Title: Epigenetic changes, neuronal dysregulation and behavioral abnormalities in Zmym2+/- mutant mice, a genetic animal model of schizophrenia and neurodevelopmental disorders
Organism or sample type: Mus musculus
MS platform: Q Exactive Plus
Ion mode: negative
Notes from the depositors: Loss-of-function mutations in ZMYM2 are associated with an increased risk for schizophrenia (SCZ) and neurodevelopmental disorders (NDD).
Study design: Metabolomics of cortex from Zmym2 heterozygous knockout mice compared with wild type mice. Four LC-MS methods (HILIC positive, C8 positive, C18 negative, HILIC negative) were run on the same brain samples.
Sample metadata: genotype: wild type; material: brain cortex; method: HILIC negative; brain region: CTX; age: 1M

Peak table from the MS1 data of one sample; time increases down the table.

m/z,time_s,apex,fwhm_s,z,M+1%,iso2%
172.951,834,2.5e5,6,-,-,-
313.931,834,2.4e5,49,-,-,-
78.959,834,2.0e5,14,-,-,-
96.970,834,2.0e5,12,-,-,-
175.955,836,1.5e5,140,-,-,-
140.986,836,3.6e5,27,-,-,-
154.760,836,1.5e5,182,-,-,-
173.178,836,1.4e5,168,-,-,-
136.937,836,4.0e5,6,-,-,-
241.980,836,3.1e5,9,-,-,-
172.967,838,1.9e5,2,-,-,-
89.024,838,1.1e6,5,-,-,-
96.960,838,2.6e5,2,-,-,-
172.964,839,2.0e5,4,-,-,-
95.980,839,1.4e5,7,-,-,-
122.976,840,1.2e6,6,-,-,-
136.937,840,4.1e5,11,-,-,-
172.950,840,2.3e5,4,-,-,-
89.024,841,1.0e6,4,-,-,-
154.954,841,1.6e5,5,-,-,-
154.942,841,2.3e5,6,-,-,-
122.976,841,1.3e6,2,-,-,-
96.970,841,1.8e5,10,-,-,-
172.951,842,2.4e5,6,-,-,-
96.960,843,2.9e5,5,-,-,-
95.980,843,1.4e5,2,-,-,-
78.959,844,1.8e5,9,-,-,-
73.030,845,2.5e5,12,-,-,-
365.055,845,2.1e5,20,-,-,-
96.960,848,2.3e5,2,-,-,-
184.381,848,1.7e5,8,-,-,-
73.030,848,2.5e5,4,-,-,-
118.041,848,2.2e5,16,-,-,-
122.976,848,1.6e6,1,-,-,-
156.944,849,1.8e6,12,-,-,-
96.960,849,2.5e5,2,-,-,-
154.954,849,1.7e5,10,-,-,-
172.951,849,2.3e5,9,-,-,-
77.970,849,1.8e5,23,-,-,-
96.970,849,1.5e5,4,-,-,-
